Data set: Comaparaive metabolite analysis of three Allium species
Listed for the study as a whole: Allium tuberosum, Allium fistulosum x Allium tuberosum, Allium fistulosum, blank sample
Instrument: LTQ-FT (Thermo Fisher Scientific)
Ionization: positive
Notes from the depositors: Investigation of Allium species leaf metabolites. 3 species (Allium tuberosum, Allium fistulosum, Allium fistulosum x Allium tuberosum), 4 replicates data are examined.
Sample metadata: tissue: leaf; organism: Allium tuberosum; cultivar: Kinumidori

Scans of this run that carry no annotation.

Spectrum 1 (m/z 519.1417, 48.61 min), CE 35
strong (>30%): 281.1028 502.8824
medium (5-30%): 415.1185

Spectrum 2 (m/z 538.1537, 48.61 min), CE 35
strong (>30%): 492.3133 519.3472 520.5312 521.2861 528.4117
medium (5-30%): 151.9080 179.2112 195.0749 251.2383 259.1287 268.8758 283.2477 317.6599 323.0604 326.1875 343.1182 364.4211 367.6672 377.9968 400.9249 407.2288 425.5194 451.2791 462.2099 481.2842 491.1209 495.7334 496.4617 501.4572 506.2238 509.3542 510.4045 522.1288 523.4281 529.3364 530.2048

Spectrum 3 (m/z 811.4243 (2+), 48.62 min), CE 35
strong (>30%): 736.5961
medium (5-30%): 666.0703 679.8568 680.5609 722.6237 727.7191 737.4498 788.1390 788.9803 793.2414 801.7264 1065.4971 1164.4863 1165.5643 1221.6211
weak (<5%): 994.5559 1066.5566 1222.6400

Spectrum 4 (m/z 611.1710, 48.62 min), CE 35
strong (>30%): 397.2313 398.2241 448.2171 449.2408 578.3251
medium (5-30%): 195.0918 365.1893 366.2730 369.2202 399.1858 436.2397 437.2209 450.1883 579.3345 592.4431 593.2548
weak (<5%): 196.1479 236.2113 367.2390 368.0770

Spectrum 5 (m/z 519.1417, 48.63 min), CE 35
strong (>30%): 281.0839 503.0117
medium (5-30%): 298.7817
weak (<5%): 415.0847

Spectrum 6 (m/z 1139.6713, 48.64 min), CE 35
strong (>30%): 1081.5959 1121.5942
medium (5-30%): 1082.5280
weak (<5%): 1010.5596

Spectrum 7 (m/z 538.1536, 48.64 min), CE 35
strong (>30%): 283.2787 509.3163 519.5056 520.5657
medium (5-30%): 195.0899 243.9787 254.2444 263.1263 269.1096 270.3292 271.8170 294.1903 323.2952 340.0810 364.3209 406.8020 425.3721 429.3315 434.2888 445.3048 454.3680 482.0323 487.3801 491.4967 493.4068 494.5716 496.3121 501.6696 506.4964 510.3067 514.9550 517.3484 521.4643 522.2980 524.2783 526.7046

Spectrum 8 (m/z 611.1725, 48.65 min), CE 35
strong (>30%): 397.2267 398.2314 448.2155 449.2585 578.2769
medium (5-30%): 195.0595 196.1487 236.1553 366.2117 369.2269 399.2733 436.2324 437.2269 450.3453 579.2533
weak (<5%): 237.2348 365.1584

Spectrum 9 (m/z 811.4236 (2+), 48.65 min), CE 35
strong (>30%): 680.5204 736.5994
medium (5-30%): 666.0481 679.8325 722.6429 728.1922 737.4158 787.8860 788.6325 792.8946 793.7990 801.7755 1065.4775 1164.5234 1165.5266 1221.5031
weak (<5%): 994.5291 1066.5735 1166.5663 1222.5471

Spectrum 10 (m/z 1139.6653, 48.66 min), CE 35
strong (>30%): 1081.5857 1121.6134
medium (5-30%): 1082.6361

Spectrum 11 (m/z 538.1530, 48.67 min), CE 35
strong (>30%): 347.8171 356.7172 451.8792 494.2199 507.4660 508.7463 510.4135 519.3003 520.2822 521.2643 529.7717
medium (5-30%): 197.0567 211.1000 215.1727 249.2461 281.1811 283.0295 308.0085 318.1852 337.0093 340.3572 344.2227 367.9496 376.8138 394.6951 399.2616 405.9936 420.1887 430.3998 458.2831 479.3135 480.4426 481.3793 491.4704 492.2082 504.0472

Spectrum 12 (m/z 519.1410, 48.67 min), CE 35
strong (>30%): 281.1290 502.8942
medium (5-30%): 415.1190

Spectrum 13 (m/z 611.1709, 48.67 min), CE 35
strong (>30%): 397.2636 398.2933 448.1738 449.2280 578.2569
medium (5-30%): 195.0607 196.1411 365.2595 366.2340 368.1554 369.1973 399.2224 436.2759 437.1704 450.1818 579.3031
weak (<5%): 236.0799 237.1999 592.2684 593.2269

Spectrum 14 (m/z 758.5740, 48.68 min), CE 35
strong (>30%): 343.3076 355.0747 419.0655 429.0126 496.4268 500.8904 502.3361 553.5130 575.4260 587.7499 593.4869 601.2193 635.3479 658.2700 667.5494 669.2079 725.4503 726.2295 730.4897 739.6304 740.6544
medium (5-30%): 253.2298 300.1216 421.4507 436.7185 441.2079 476.3278 486.1182 489.4396 568.4448 631.3243 685.0922 703.7125 710.0419 716.6254 722.7230

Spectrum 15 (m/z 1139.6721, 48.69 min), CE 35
strong (>30%): 1081.5791 1121.6635
medium (5-30%): 1082.6265

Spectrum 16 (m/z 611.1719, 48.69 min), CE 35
strong (>30%): 397.2685 398.2671 448.1715 449.1819 578.2768
medium (5-30%): 195.0324 196.1268 237.2213 365.2357 366.2550 368.2759 369.2314 399.3540 436.1362 437.1467 450.2741 579.3713
weak (<5%): 236.1883

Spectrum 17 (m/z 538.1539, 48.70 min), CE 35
strong (>30%): 283.0153 452.7186 466.2963 506.2878 519.5082 520.4335
medium (5-30%): 194.8382 215.0113 268.2272 269.0859 299.1560 312.7865 326.3260 376.8600 385.2780 395.3702 399.4521 415.4119 419.5033 425.2097 425.9128 440.2383 470.0588 470.9720 479.7382 481.5062 491.4819 493.3684 498.1407 508.1038 510.0821 517.9378 518.8776 521.2191 522.0187 525.9968

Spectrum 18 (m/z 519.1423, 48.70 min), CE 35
strong (>30%): 281.0517 502.8940
weak (<5%): 415.0173

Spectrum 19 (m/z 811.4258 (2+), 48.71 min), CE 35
strong (>30%): 736.5914
medium (5-30%): 666.0450 679.8900 680.6013 722.6509 737.4808 787.8366 788.7187 793.2139 1065.4545 1164.5375 1165.5020 1221.4857
weak (<5%): 728.1024 801.5771 1066.5438 1222.5940

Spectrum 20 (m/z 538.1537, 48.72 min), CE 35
strong (>30%): 519.4583 521.3055
medium (5-30%): 268.9824 283.0811 287.1292 312.1077 325.2637 342.1682 364.3026 377.8016 391.4687 417.0610 420.2234 438.7620 443.6537 450.1705 462.4276 463.1113 466.9717 477.2004 478.6987 481.7880 493.1498 495.2031 497.2799 501.8275 502.5545 506.4938 509.9373 516.7803 520.5560 522.0639
weak (<5%): 257.1205 396.2248 428.2203 492.4454

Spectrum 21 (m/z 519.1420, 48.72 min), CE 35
strong (>30%): 281.1210 502.8871
weak (<5%): 415.1378

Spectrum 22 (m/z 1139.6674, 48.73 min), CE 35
strong (>30%): 1081.6123 1121.6184
medium (5-30%): 1082.6260

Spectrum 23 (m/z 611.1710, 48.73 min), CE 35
strong (>30%): 397.2225 398.2580 448.1906 449.2371 578.2919
medium (5-30%): 195.0759 196.0797 236.2367 365.2837 366.2172 368.2396 369.3039 399.2689 436.3085 437.1731 450.2318
weak (<5%): 579.2921 593.2720

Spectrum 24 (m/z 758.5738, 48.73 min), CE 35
strong (>30%): 396.2796 415.0828 478.2691 496.4993 502.3721 558.4256 669.1587 722.4249
medium (5-30%): 253.0348 337.3468 429.0123 434.3270 470.1388 484.5567 501.3975 503.6604 518.2271 518.9892 528.4794 551.6469 556.1887 575.6487 599.7319 617.3617 645.2224 646.4953 687.1066 700.9847 735.1498 736.5026 740.5219 742.0466
weak (<5%): 443.1454 739.6490

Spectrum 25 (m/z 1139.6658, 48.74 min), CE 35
strong (>30%): 1081.6377 1121.6296
medium (5-30%): 1010.6083 1082.6083

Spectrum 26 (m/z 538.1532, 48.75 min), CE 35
strong (>30%): 299.3215 376.7193 401.2998 445.1872 458.0098 490.5593 509.3740 519.3632 520.2961 521.1177 529.6948
medium (5-30%): 232.8438 248.8206 251.1877 269.3336 271.1505 281.1106 282.2440 294.2956 311.2986 326.1507 344.6580 364.3536 381.6725 382.3435 396.3853 407.3461 409.1642 410.1595 492.0879 495.8550 501.3477 502.6564 507.8342 510.5103 514.6536

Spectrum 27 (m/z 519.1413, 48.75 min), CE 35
strong (>30%): 281.0988 502.8853
medium (5-30%): 298.8357 415.1269

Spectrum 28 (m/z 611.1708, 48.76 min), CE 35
strong (>30%): 397.2289 398.2348 448.2409 449.2404
medium (5-30%): 195.2112 196.1854 365.1984 366.1988 368.1989 369.2056 399.2319 436.2671 437.2350 450.2311 578.2948 579.4059 593.2536
weak (<5%): 236.1617 237.1882

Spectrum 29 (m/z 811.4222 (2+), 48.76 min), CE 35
strong (>30%): 680.0487 736.5736
medium (5-30%): 665.8119 666.5567 681.0926 722.6479 737.4637 788.0873 789.0982 793.6564 801.6575 1065.5399 1164.5824 1165.5769 1221.5964
weak (<5%): 723.4771 994.4360 1066.6147 1222.6284

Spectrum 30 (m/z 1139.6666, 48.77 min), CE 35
strong (>30%): 1081.6024 1121.6411
medium (5-30%): 1082.5986
